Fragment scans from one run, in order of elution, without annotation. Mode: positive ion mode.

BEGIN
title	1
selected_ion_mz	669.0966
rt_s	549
# mass,RA
669.0969,1.00
666.4086,0.09
666.0725,0.05
666.7455,0.04
667.3950,0.03
123.0400,0.03
667.0708,0.02
137.0557,0.02
667.1852,0.02
221.1089,0.02
666.9474,0.02
666.6876,0.02
329.1527,0.02
223.0873,0.01
181.0811,0.01
209.0744,0.01
193.0782,0.01
237.1062,0.01
666.1910,0.01
197.0745,0.01
158.9610,0.01
200.9454,0.01
END

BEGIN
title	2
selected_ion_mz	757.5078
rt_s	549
# mass,RA
757.5060,1.00
755.4491,0.01
123.0383,0.01
698.4515,0.01
133.0838,0.01
754.4633,0.01
754.1248,0.01
329.1546,0.01
713.4629,0.01
714.7736,0.01
698.1035,0.01
713.1186,0.01
237.1028,0.01
END

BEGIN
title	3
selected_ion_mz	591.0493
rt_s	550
# mass,RA
591.0494,1.00
588.1169,0.20
588.3672,0.18
587.8676,0.11
142.9360,0.10
588.6196,0.06
252.8710,0.06
184.8845,0.06
589.4412,0.04
588.8702,0.04
197.0729,0.04
123.0397,0.04
181.0832,0.04
589.1157,0.04
589.3970,0.03
209.0753,0.03
255.1201,0.03
137.0531,0.02
320.8643,0.02
211.0934,0.02
195.0938,0.02
179.0661,0.02
END

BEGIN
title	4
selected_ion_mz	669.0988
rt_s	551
# mass,RA
669.0986,1.00
666.4236,0.04
667.0652,0.03
667.3947,0.02
123.0407,0.02
666.6937,0.02
666.7456,0.02
666.9457,0.02
181.0793,0.02
311.2877,0.02
237.1063,0.02
666.1950,0.01
226.9508,0.01
137.0568,0.01
179.0672,0.01
667.1953,0.01
183.0610,0.01
367.1712,0.01
311.1515,0.01
279.1145,0.01
666.0752,0.01
200.9477,0.01
END

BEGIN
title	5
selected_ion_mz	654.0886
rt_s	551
# mass,RA
654.0889,1.00
652.4266,0.04
651.7311,0.04
651.4018,0.04
652.1816,0.03
123.0407,0.02
651.9273,0.02
652.0718,0.02
137.0564,0.02
635.4044,0.02
184.8858,0.02
181.0813,0.02
209.0733,0.01
311.1430,0.01
179.0640,0.01
293.1330,0.01
115.0742,0.01
635.9067,0.01
237.1048,0.01
267.1138,0.01
636.7342,0.01
329.1501,0.01
END

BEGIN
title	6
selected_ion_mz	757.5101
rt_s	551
# mass,RA
757.5080,1.00
732.4688,0.05
732.1352,0.04
732.8027,0.03
123.0406,0.01
733.1440,0.01
754.1182,0.01
209.0765,0.01
133.0849,0.01
755.4500,0.01
193.0814,0.01
195.0959,0.01
715.1091,0.01
237.1059,0.01
733.4783,0.01
435.2500,0.01
698.4465,0.01
698.1182,0.01
702.4467,0.01
181.0810,0.01
714.7656,0.01
754.4493,0.01
END

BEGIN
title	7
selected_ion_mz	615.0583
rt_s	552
# mass,RA
615.0567,1.00
612.3890,0.09
591.0507,0.07
590.7131,0.07
612.8924,0.06
181.0840,0.05
123.0401,0.05
209.0781,0.05
237.1043,0.04
329.1513,0.04
137.0546,0.04
164.0807,0.04
295.1466,0.03
195.0956,0.03
197.0761,0.03
599.1138,0.03
613.4637,0.03
613.4092,0.03
115.0850,0.03
598.8757,0.03
311.1433,0.03
253.0966,0.03
END

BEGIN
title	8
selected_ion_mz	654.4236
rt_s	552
# mass,RA
654.4241,1.00
651.4088,0.03
652.4235,0.02
635.4022,0.02
652.1789,0.02
635.6506,0.02
635.9017,0.02
652.6791,0.02
123.0411,0.02
651.9249,0.02
652.7249,0.01
295.1451,0.01
133.0840,0.01
137.0562,0.01
181.0788,0.01
211.0914,0.01
251.1220,0.01
323.1429,0.01
255.1129,0.01
651.7333,0.01
447.2803,0.01
652.0728,0.01
END

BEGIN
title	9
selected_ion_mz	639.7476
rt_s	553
# mass,RA
639.7468,1.00
636.7175,0.04
637.0604,0.04
193.0788,0.03
123.0387,0.02
181.0787,0.02
311.2900,0.02
637.3923,0.02
137.0559,0.02
636.1486,0.02
200.9524,0.02
184.8876,0.01
624.6515,0.01
636.4049,0.01
209.0733,0.01
637.2958,0.01
223.0908,0.01
195.0950,0.01
283.2579,0.01
637.7249,0.01
183.0590,0.01
271.1133,0.01
END

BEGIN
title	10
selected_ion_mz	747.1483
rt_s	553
# mass,RA
747.1458,1.00
200.9478,0.02
123.0400,0.02
744.4639,0.01
271.1136,0.01
744.7936,0.01
745.1105,0.01
743.4810,0.01
693.1030,0.01
744.1272,0.01
727.2029,0.01
137.0547,0.01
727.1318,0.01
743.9814,0.01
181.0806,0.01
195.0957,0.01
732.4848,0.01
745.4612,0.01
727.4468,0.01
687.4531,0.01
197.0754,0.01
447.2849,0.01
END

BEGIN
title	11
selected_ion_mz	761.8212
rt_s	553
# mass,RA
761.8211,1.00
758.5102,0.35
758.0098,0.17
759.0111,0.14
759.5179,0.04
717.7946,0.04
758.7470,0.04
702.4641,0.03
226.9493,0.03
123.0411,0.02
758.2512,0.02
237.1084,0.02
718.1303,0.02
717.4617,0.02
759.7887,0.02
760.1274,0.02
758.8033,0.02
195.0976,0.02
702.7899,0.02
707.4585,0.02
702.1218,0.02
181.0818,0.02
END

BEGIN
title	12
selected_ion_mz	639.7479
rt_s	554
# mass,RA
639.7477,1.00
636.1472,0.05
123.0392,0.03
197.0770,0.02
193.0813,0.02
311.2910,0.02
636.4026,0.02
200.9482,0.02
235.1274,0.02
624.6423,0.01
636.6489,0.01
237.1079,0.01
636.7286,0.01
163.0701,0.01
624.3936,0.01
179.0664,0.01
283.2635,0.01
636.8965,0.01
624.8900,0.01
223.0936,0.01
637.0518,0.01
133.0827,0.01
END

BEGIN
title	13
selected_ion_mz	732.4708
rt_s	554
# mass,RA
732.4695,1.00
729.4512,0.03
730.1176,0.02
729.7821,0.02
123.0399,0.02
730.4396,0.02
730.7722,0.01
282.2729,0.01
554.5078,0.01
181.0819,0.01
197.0765,0.01
195.0916,0.01
255.1130,0.01
715.9403,0.01
685.4233,0.01
226.9459,0.01
200.9516,0.01
729.5125,0.01
329.1505,0.01
117.0891,0.01
179.0685,0.01
729.9728,0.01
END

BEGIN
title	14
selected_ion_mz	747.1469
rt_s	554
# mass,RA
747.1454,1.00
745.4369,0.02
744.4614,0.02
745.1145,0.02
123.0391,0.01
703.1199,0.01
200.9492,0.01
743.9927,0.01
137.0561,0.01
727.4606,0.01
732.1364,0.01
267.1161,0.01
211.0893,0.01
743.4957,0.01
226.9489,0.01
744.1274,0.01
745.4982,0.01
253.1375,0.01
745.5928,0.01
115.0742,0.01
727.7073,0.01
255.1176,0.01
END

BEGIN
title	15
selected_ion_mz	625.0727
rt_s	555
# mass,RA
622.0200,1.00
625.0722,0.20
623.0232,0.17
539.9974,0.12
477.9814,0.04
558.0105,0.04
393.9654,0.02
475.9868,0.02
455.9827,0.02
END

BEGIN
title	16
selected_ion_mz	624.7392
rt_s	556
# mass,RA
622.0191,1.00
624.7372,0.26
623.0231,0.18
539.9988,0.12
477.9814,0.04
558.0082,0.04
393.9668,0.02
475.9868,0.02
455.9790,0.02
END

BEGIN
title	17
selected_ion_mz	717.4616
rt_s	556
# mass,RA
717.4598,1.00
715.1062,0.04
715.4379,0.03
714.7763,0.02
715.7676,0.02
715.9443,0.02
123.0383,0.02
699.7120,0.02
715.5266,0.01
700.4481,0.01
700.2015,0.01
705.1893,0.01
714.4480,0.01
668.7607,0.01
699.4537,0.01
174.9500,0.01
704.9337,0.01
237.1046,0.01
177.1074,0.01
END

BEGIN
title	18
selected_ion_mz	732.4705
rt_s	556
# mass,RA
732.4694,1.00
730.7585,0.02
729.4538,0.02
123.0400,0.02
688.1049,0.02
730.4359,0.02
688.4446,0.01
728.9901,0.01
716.1987,0.01
554.5002,0.01
137.0570,0.01
729.7855,0.01
729.3786,0.01
226.9483,0.01
678.4267,0.01
716.7040,0.01
730.1155,0.01
237.1028,0.01
730.5586,0.01
716.4402,0.01
717.7987,0.01
715.9428,0.01
END

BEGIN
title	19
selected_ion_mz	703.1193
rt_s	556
# mass,RA
703.1187,1.00
700.0950,0.05
699.9609,0.05
700.4333,0.05
699.7043,0.04
700.2039,0.03
700.7664,0.02
699.4510,0.02
688.6956,0.02
701.4267,0.02
226.9468,0.02
701.0834,0.02
123.0406,0.01
700.7154,0.01
648.4279,0.01
137.0556,0.01
689.1993,0.01
701.5472,0.01
648.7545,0.01
688.4455,0.01
701.4942,0.01
362.8409,0.01
END

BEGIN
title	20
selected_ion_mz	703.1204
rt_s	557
# mass,RA
703.1193,1.00
699.7095,0.06
699.9595,0.05
700.2072,0.04
700.4391,0.03
701.4175,0.02
699.4601,0.02
700.0944,0.02
226.9465,0.02
700.7675,0.02
123.0407,0.02
688.4513,0.01
648.7640,0.01
181.0798,0.01
688.6994,0.01
683.4380,0.01
683.1738,0.01
701.4805,0.01
648.4305,0.01
701.0870,0.01
688.9530,0.01
193.0796,0.01
END

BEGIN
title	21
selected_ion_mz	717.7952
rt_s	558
# mass,RA
717.7950,1.00
716.1954,0.03
715.9527,0.02
714.7751,0.02
123.0397,0.01
699.7110,0.01
715.7543,0.01
699.9639,0.01
716.0997,0.01
223.0899,0.01
714.4581,0.01
715.5125,0.01
715.4490,0.01
705.1893,0.01
447.2813,0.01
699.4600,0.01
137.0540,0.01
704.9449,0.01
670.7429,0.01
715.1088,0.01
255.1176,0.01
181.0811,0.01
END

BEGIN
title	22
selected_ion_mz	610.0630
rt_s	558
# mass,RA
610.0618,1.00
200.9485,0.10
123.0392,0.04
197.0735,0.02
181.0804,0.02
608.4050,0.02
137.0565,0.02
195.0950,0.02
209.0791,0.02
267.1164,0.02
237.1050,0.02
336.9198,0.02
179.0670,0.02
184.8849,0.02
142.9342,0.01
235.1277,0.01
193.0827,0.01
607.3454,0.01
253.0988,0.01
138.0634,0.01
608.1551,0.01
151.0712,0.01
END

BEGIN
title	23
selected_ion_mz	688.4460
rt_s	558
# mass,RA
688.4442,1.00
685.4222,0.07
685.7544,0.05
686.4298,0.03
686.0909,0.03
137.0565,0.02
226.9461,0.01
685.5245,0.01
195.0965,0.01
237.1054,0.01
672.6774,0.01
311.1407,0.01
329.1536,0.01
193.0822,0.01
671.9266,0.01
123.0407,0.01
685.6430,0.01
672.1723,0.01
253.1015,0.01
89.0566,0.01
295.1446,0.01
209.0728,0.01
END

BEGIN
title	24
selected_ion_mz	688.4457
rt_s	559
# mass,RA
688.4436,1.00
685.4215,0.04
685.7544,0.04
686.4277,0.02
197.0763,0.02
686.0977,0.02
672.1705,0.01
123.0395,0.01
193.0817,0.01
235.1281,0.01
329.1500,0.01
137.0551,0.01
672.4208,0.01
226.9488,0.01
255.1162,0.01
181.0795,0.01
179.0667,0.01
686.7451,0.01
237.1053,0.01
253.1328,0.01
216.9160,0.01
398.7630,0.01
END

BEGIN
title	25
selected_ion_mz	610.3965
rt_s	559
# mass,RA
610.3953,1.00
200.9485,0.11
123.0400,0.02
237.1078,0.02
181.0813,0.02
255.1136,0.02
293.1336,0.02
608.4079,0.02
193.0795,0.02
184.8859,0.02
591.6208,0.02
591.3668,0.02
207.0944,0.02
197.0720,0.01
251.1246,0.01
226.9464,0.01
295.1445,0.01
369.1860,0.01
179.0634,0.01
253.0983,0.01
183.0616,0.01
336.9250,0.01
END

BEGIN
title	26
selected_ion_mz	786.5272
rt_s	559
# mass,RA
786.5260,1.00
783.8604,0.13
784.1937,0.10
783.5265,0.10
784.5291,0.07
766.4937,0.02
784.8607,0.02
766.1572,0.02
766.8288,0.02
767.1617,0.01
123.0394,0.01
726.8003,0.01
732.1320,0.01
END

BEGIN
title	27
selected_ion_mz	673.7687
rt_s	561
# mass,RA
673.7672,1.00
672.1705,0.15
671.9179,0.11
200.9483,0.04
123.0400,0.03
671.4152,0.03
670.7459,0.03
672.0705,0.02
671.7420,0.02
195.0937,0.02
661.1573,0.02
671.0845,0.01
660.9179,0.01
181.0802,0.01
329.1525,0.01
671.5209,0.01
670.4395,0.01
283.1121,0.01
401.2876,0.01
237.1041,0.01
184.8864,0.01
670.9379,0.01
END

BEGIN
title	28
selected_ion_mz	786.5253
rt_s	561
# mass,RA
786.5257,1.00
783.8574,0.14
784.1928,0.11
783.5244,0.10
766.4902,0.10
766.1566,0.07
766.8261,0.05
784.5277,0.05
784.8627,0.02
767.1601,0.02
782.8304,0.01
123.0385,0.01
767.4941,0.01
782.5006,0.01
783.1582,0.01
END

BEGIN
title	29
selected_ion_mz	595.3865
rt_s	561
# mass,RA
595.3848,1.00
592.1197,0.05
123.0387,0.04
591.8699,0.04
592.3715,0.03
252.8733,0.03
184.8856,0.03
593.3844,0.02
181.0815,0.02
137.0530,0.02
195.0977,0.02
163.0708,0.02
293.1308,0.02
320.8564,0.02
158.9642,0.02
309.1637,0.01
335.1758,0.01
221.1104,0.01
237.1049,0.01
142.9358,0.01
253.0981,0.01
165.0485,0.01
END

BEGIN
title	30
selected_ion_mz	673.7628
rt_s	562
# mass,RA
673.7620,1.00
672.1635,0.12
671.9130,0.12
200.9477,0.03
661.1564,0.02
672.0573,0.02
671.7164,0.01
123.0365,0.01
660.9117,0.01
670.9409,0.01
661.4049,0.01
671.0726,0.01
137.0539,0.01
670.7476,0.01
671.3992,0.01
311.1369,0.01
671.5051,0.01
197.0726,0.01
181.0806,0.01
195.0919,0.01
179.0631,0.01
329.1495,0.01
END

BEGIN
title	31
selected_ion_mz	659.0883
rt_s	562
# mass,RA
659.0867,1.00
656.0632,0.02
657.4898,0.02
123.0390,0.02
656.4014,0.02
639.4100,0.02
252.8686,0.02
137.0530,0.02
181.0777,0.01
195.0931,0.01
656.7395,0.01
655.6794,0.01
320.8536,0.01
329.1472,0.01
638.8958,0.01
223.0871,0.01
197.0755,0.01
657.3428,0.01
184.8830,0.01
283.1095,0.01
599.5010,0.01
657.0646,0.01
END

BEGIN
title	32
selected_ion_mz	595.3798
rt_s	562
# mass,RA
595.3796,1.00
252.8694,0.06
123.0385,0.06
184.8828,0.05
591.8640,0.04
592.1151,0.04
181.0783,0.03
183.0565,0.03
137.0540,0.03
293.1256,0.03
593.3829,0.03
197.0719,0.03
311.2894,0.02
320.8579,0.02
237.1044,0.02
295.1469,0.02
209.0753,0.02
267.1110,0.02
195.0944,0.02
346.7777,0.02
592.3686,0.02
389.2418,0.02
END

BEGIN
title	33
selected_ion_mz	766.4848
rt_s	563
# mass,RA
766.4845,1.00
763.8008,0.01
226.9446,0.01
764.1360,0.01
707.1251,0.01
763.4611,0.01
764.4524,0.01
255.1130,0.01
722.4518,0.01
712.1128,0.01
718.1162,0.01
181.0793,0.01
195.0926,0.01
751.8069,0.01
123.0404,0.01
175.1292,0.01
763.9629,0.01
717.7817,0.01
179.0632,0.01
747.4702,0.01
707.4498,0.01
764.7245,0.01
END

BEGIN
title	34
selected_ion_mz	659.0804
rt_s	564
# mass,RA
659.0799,1.00
639.3918,0.02
638.8888,0.02
209.0705,0.02
656.0637,0.02
639.1379,0.01
657.4838,0.01
655.9212,0.01
639.6415,0.01
197.0704,0.01
181.0775,0.01
639.8909,0.01
656.3979,0.01
123.0367,0.01
320.8540,0.01
211.0882,0.01
655.6594,0.01
255.1081,0.01
223.0900,0.01
657.1355,0.01
252.8711,0.01
117.0861,0.01
END

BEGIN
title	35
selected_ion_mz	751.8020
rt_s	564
# mass,RA
751.8006,1.00
749.4574,0.01
749.1162,0.01
748.7784,0.01
749.7743,0.01
697.4379,0.01
703.1075,0.01
749.9786,0.01
133.0797,0.01
123.0374,0.01
750.1030,0.01
748.4494,0.01
255.1122,0.01
732.4595,0.01
173.0914,0.01
705.0873,0.01
749.5184,0.01
157.1154,0.01
705.4243,0.01
709.3560,0.01
137.0520,0.01
END

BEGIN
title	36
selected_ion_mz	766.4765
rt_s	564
# mass,RA
766.4756,1.00
722.1129,0.02
226.9431,0.02
722.7824,0.02
123.0368,0.02
764.1144,0.01
747.4665,0.01
722.4503,0.01
764.4441,0.01
763.4628,0.01
221.1056,0.01
747.2219,0.01
764.7739,0.01
763.3759,0.01
764.4891,0.01
197.0721,0.01
179.0604,0.01
719.4267,0.01
747.7191,0.01
209.0694,0.01
763.7902,0.01
746.9635,0.01
END

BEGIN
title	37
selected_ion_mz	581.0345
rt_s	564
# mass,RA
581.0328,1.00
123.0368,0.07
137.0516,0.04
184.8810,0.04
579.2502,0.03
223.0894,0.03
181.0772,0.03
209.0715,0.03
193.0763,0.03
579.2950,0.03
125.0131,0.03
237.0997,0.03
295.1024,0.03
197.0704,0.03
293.1247,0.02
277.1669,0.02
164.0766,0.02
95.0447,0.02
323.1357,0.02
207.0913,0.02
123.0758,0.02
235.1200,0.02
END

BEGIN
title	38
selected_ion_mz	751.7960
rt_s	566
# mass,RA
751.7969,1.00
707.7693,0.02
123.0372,0.02
708.1060,0.01
749.4492,0.01
736.2070,0.01
749.7722,0.01
748.4649,0.01
748.7731,0.01
731.4339,0.01
736.4571,0.01
707.4330,0.01
749.1107,0.01
708.4366,0.01
253.0926,0.01
737.4450,0.01
269.1265,0.01
211.0833,0.01
255.1114,0.01
179.0604,0.01
197.0679,0.01
697.7640,0.01
END

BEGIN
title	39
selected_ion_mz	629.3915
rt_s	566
# mass,RA
629.3915,1.00
627.8784,0.26
123.0373,0.03
181.0752,0.03
209.0679,0.02
267.1106,0.02
137.0520,0.02
295.1401,0.02
627.4694,0.02
309.1556,0.02
329.1350,0.02
627.3154,0.02
255.1068,0.01
235.1218,0.01
195.0906,0.01
239.0773,0.01
313.1492,0.01
158.9587,0.01
627.3821,0.01
197.0686,0.01
626.7059,0.01
END

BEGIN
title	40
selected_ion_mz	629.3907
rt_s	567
# mass,RA
629.3900,1.00
627.8759,0.24
123.0365,0.03
617.3699,0.02
617.1208,0.02
181.0751,0.02
255.1089,0.02
197.0698,0.01
137.0504,0.01
195.0918,0.01
616.8716,0.01
627.2745,0.01
329.1424,0.01
237.0992,0.01
121.0579,0.01
313.1485,0.01
627.3817,0.01
251.1107,0.01
184.8784,0.01
END

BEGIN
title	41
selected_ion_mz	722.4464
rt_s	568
# mass,RA
722.4457,1.00
719.6810,0.04
719.4240,0.03
719.9280,0.03
720.1807,0.02
720.4225,0.02
708.6754,0.02
719.7520,0.01
720.0982,0.01
123.0368,0.01
708.4249,0.01
237.0974,0.01
137.0516,0.01
200.9454,0.01
710.6882,0.01
226.9402,0.01
311.1317,0.01
720.6927,0.01
707.7782,0.01
720.7366,0.01
667.7515,0.01
677.6871,0.01
END

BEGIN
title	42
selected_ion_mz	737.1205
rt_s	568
# mass,RA
737.1209,1.00
735.4232,0.02
735.0840,0.01
734.0966,0.01
719.9280,0.01
719.4319,0.01
693.0914,0.01
181.0759,0.01
123.0356,0.01
226.9399,0.01
682.7641,0.01
719.6824,0.01
692.7672,0.01
693.4280,0.01
734.7789,0.01
197.0675,0.01
734.4268,0.01
722.4438,0.01
693.7636,0.01
733.4420,0.01
733.7580,0.01
725.4423,0.01
END

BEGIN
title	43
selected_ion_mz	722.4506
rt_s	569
# mass,RA
722.4510,1.00
719.9348,0.03
719.6868,0.03
720.1860,0.02
719.4368,0.02
720.4380,0.02
708.6788,0.01
123.0377,0.01
708.9423,0.01
237.1004,0.01
719.5198,0.01
197.0707,0.01
686.4203,0.01
678.0877,0.01
708.4228,0.01
720.7474,0.01
686.6644,0.01
719.7563,0.01
329.1433,0.01
687.1677,0.01
267.1112,0.01
686.9156,0.01
END

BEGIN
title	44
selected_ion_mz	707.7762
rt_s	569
# mass,RA
707.7761,1.00
200.9453,0.01
705.0944,0.01
688.6847,0.01
688.4349,0.01
688.9366,0.01
123.0362,0.01
181.0777,0.01
705.4187,0.01
197.0716,0.01
704.7620,0.01
689.1876,0.01
137.0520,0.01
705.3365,0.01
325.1483,0.01
653.7432,0.01
705.9408,0.01
688.0909,0.01
687.4275,0.01
193.0755,0.01
705.5380,0.01
311.1283,0.01
END

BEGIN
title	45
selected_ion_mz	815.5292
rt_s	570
# mass,RA
815.5284,1.00
123.0364,0.01
END

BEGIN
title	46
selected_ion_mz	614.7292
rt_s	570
# mass,RA
614.7285,1.00
611.4082,0.03
123.0383,0.02
612.4040,0.02
181.0788,0.02
613.1247,0.02
611.9137,0.02
197.0735,0.02
595.1205,0.01
209.0735,0.01
329.1516,0.01
193.0780,0.01
211.0871,0.01
313.1565,0.01
612.8905,0.01
179.0999,0.01
595.6213,0.01
237.1061,0.01
137.0532,0.01
595.3669,0.01
267.1115,0.01
255.1141,0.01
END

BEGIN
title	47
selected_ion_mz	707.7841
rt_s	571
# mass,RA
707.7853,1.00
688.6935,0.02
688.9464,0.01
200.9462,0.01
688.4432,0.01
123.0400,0.01
237.1023,0.01
687.1772,0.01
195.0952,0.01
329.1466,0.01
706.0892,0.01
295.1423,0.01
705.7441,0.01
689.2116,0.01
704.7610,0.01
705.5296,0.01
226.9492,0.01
255.1124,0.01
663.7681,0.01
705.4416,0.01
704.5145,0.01
END

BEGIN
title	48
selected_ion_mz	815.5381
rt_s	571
# mass,RA
815.5391,1.00
771.4880,0.01
771.1564,0.01
770.8246,0.01
END

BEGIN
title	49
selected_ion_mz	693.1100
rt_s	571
# mass,RA
693.1105,1.00
675.6727,0.03
677.6891,0.02
675.4116,0.02
675.9200,0.02
676.1709,0.01
677.4388,0.01
677.9406,0.01
226.9451,0.01
689.4438,0.01
690.4275,0.01
691.4095,0.01
678.1894,0.01
137.0526,0.01
678.4343,0.01
211.0899,0.01
123.0396,0.01
690.0793,0.01
691.4736,0.01
691.0880,0.01
237.1019,0.01
329.1489,0.01
END

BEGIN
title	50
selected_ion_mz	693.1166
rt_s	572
# mass,RA
693.1157,1.00
675.6770,0.04
675.9241,0.03
675.4255,0.02
123.0397,0.01
677.4445,0.01
689.4550,0.01
676.1777,0.01
677.6923,0.01
677.9417,0.01
676.4270,0.01
226.9481,0.01
137.0538,0.01
691.4681,0.01
690.0948,0.01
329.1556,0.01
195.0982,0.01
385.1771,0.01
197.0746,0.01
639.0661,0.01
678.4428,0.01
295.1465,0.01
END

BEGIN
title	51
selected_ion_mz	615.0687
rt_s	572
# mass,RA
615.0676,1.00
613.3887,0.03
123.0389,0.03
613.1313,0.03
595.1265,0.03
613.3307,0.02
612.8837,0.02
181.0803,0.02
612.4092,0.02
137.0540,0.02
193.0805,0.01
594.8752,0.01
195.0943,0.01
613.5387,0.01
595.3850,0.01
325.1541,0.01
253.0986,0.01
255.1157,0.01
221.1143,0.01
197.0760,0.01
611.9131,0.01
END

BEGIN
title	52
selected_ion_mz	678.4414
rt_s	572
# mass,RA
678.4402,1.00
675.6728,0.17
675.4236,0.13
675.9258,0.12
676.1766,0.07
200.9482,0.04
676.4271,0.04
664.6682,0.03
664.4212,0.03
664.9167,0.02
123.0388,0.02
197.0746,0.02
676.6805,0.01
665.1694,0.01
336.9237,0.01
675.7447,0.01
675.5239,0.01
676.9346,0.01
226.9454,0.01
237.1079,0.01
195.0952,0.01
255.1180,0.01
END

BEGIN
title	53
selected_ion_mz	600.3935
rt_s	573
# mass,RA
600.3916,1.00
181.0796,0.02
195.0971,0.02
123.0391,0.02
197.0756,0.02
226.9471,0.02
329.1481,0.02
584.1180,0.01
200.9472,0.01
137.0545,0.01
597.3139,0.01
584.3719,0.01
543.4380,0.01
223.0899,0.01
158.9617,0.01
237.1045,0.01
179.0673,0.01
583.8790,0.01
311.1383,0.01
253.1358,0.01
293.1313,0.01
267.1270,0.01
END

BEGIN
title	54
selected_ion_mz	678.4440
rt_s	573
# mass,RA
678.4431,1.00
675.6754,0.11
675.9296,0.09
675.4254,0.09
676.1771,0.05
664.6694,0.04
676.4308,0.03
200.9504,0.03
664.4208,0.02
664.9181,0.02
123.0401,0.01
665.1714,0.01
676.6811,0.01
237.1048,0.01
197.0754,0.01
676.9406,0.01
181.0812,0.01
193.0820,0.01
255.1150,0.01
329.1503,0.01
117.0900,0.01
675.5397,0.01
END

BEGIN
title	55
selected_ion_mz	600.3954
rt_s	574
# mass,RA
600.3942,1.00
123.0398,0.03
181.0804,0.02
200.9491,0.02
584.1233,0.02
313.1555,0.01
209.0762,0.01
597.3043,0.01
237.1058,0.01
158.9618,0.01
583.8748,0.01
221.1152,0.01
311.1476,0.01
211.0891,0.01
253.1019,0.01
193.0844,0.01
281.1352,0.01
293.1314,0.01
195.0942,0.01
90.9749,0.01
295.1464,0.01
179.0648,0.01
END

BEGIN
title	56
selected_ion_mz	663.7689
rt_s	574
# mass,RA
663.7668,1.00
123.0389,0.01
661.4170,0.01
660.9117,0.01
181.0793,0.01
211.0896,0.01
320.8590,0.01
660.6566,0.01
197.0746,0.01
158.9614,0.01
661.5276,0.01
193.0800,0.01
137.0574,0.01
252.8752,0.01
226.9479,0.01
221.1121,0.01
END

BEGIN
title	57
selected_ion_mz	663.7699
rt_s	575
# mass,RA
663.7687,1.00
226.9495,0.01
643.4152,0.01
137.0553,0.01
252.8709,0.01
123.0403,0.01
197.0773,0.01
181.0792,0.01
209.0760,0.01
117.0891,0.01
447.2874,0.01
320.8615,0.01
158.9611,0.01
179.0652,0.01
END

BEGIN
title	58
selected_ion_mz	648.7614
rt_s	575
# mass,RA
648.7587,1.00
631.6560,0.02
329.1506,0.02
123.0395,0.02
631.9028,0.02
181.0816,0.02
646.4017,0.02
195.0974,0.02
137.0546,0.01
252.8748,0.01
645.5184,0.01
193.0810,0.01
341.1582,0.01
197.0760,0.01
179.1008,0.01
209.0762,0.01
646.3558,0.01
646.5281,0.01
645.9041,0.01
632.1539,0.01
255.1170,0.01
646.0788,0.01
END

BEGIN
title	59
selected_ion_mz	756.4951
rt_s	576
# mass,RA
756.4930,1.00
123.0394,0.01
707.7968,0.01
736.2350,0.01
753.4836,0.01
735.9873,0.01
707.4680,0.01
753.8094,0.01
754.4705,0.01
181.0816,0.01
736.4799,0.01
736.7411,0.01
678.4462,0.01
211.0904,0.01
295.1502,0.01
723.4593,0.01
725.4721,0.01
708.4620,0.01
END

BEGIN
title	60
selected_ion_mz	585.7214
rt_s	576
# mass,RA
585.7209,1.00
584.1220,0.10
583.8737,0.09
123.0415,0.03
181.0830,0.03
137.0557,0.03
583.3826,0.03
209.0739,0.02
237.1057,0.02
193.0818,0.02
197.0771,0.02
223.0889,0.02
583.3024,0.02
583.4583,0.02
255.1185,0.02
253.1016,0.02
582.3922,0.02
329.1559,0.02
582.8988,0.02
195.0994,0.01
252.8752,0.01
529.4587,0.01
END

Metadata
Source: Mus musculus
Acquired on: maXis
Preparation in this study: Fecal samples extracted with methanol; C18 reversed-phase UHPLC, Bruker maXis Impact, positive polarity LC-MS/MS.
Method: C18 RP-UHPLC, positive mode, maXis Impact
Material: feces
Extract: methanol
Data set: SEED Mouse Fecal
Repository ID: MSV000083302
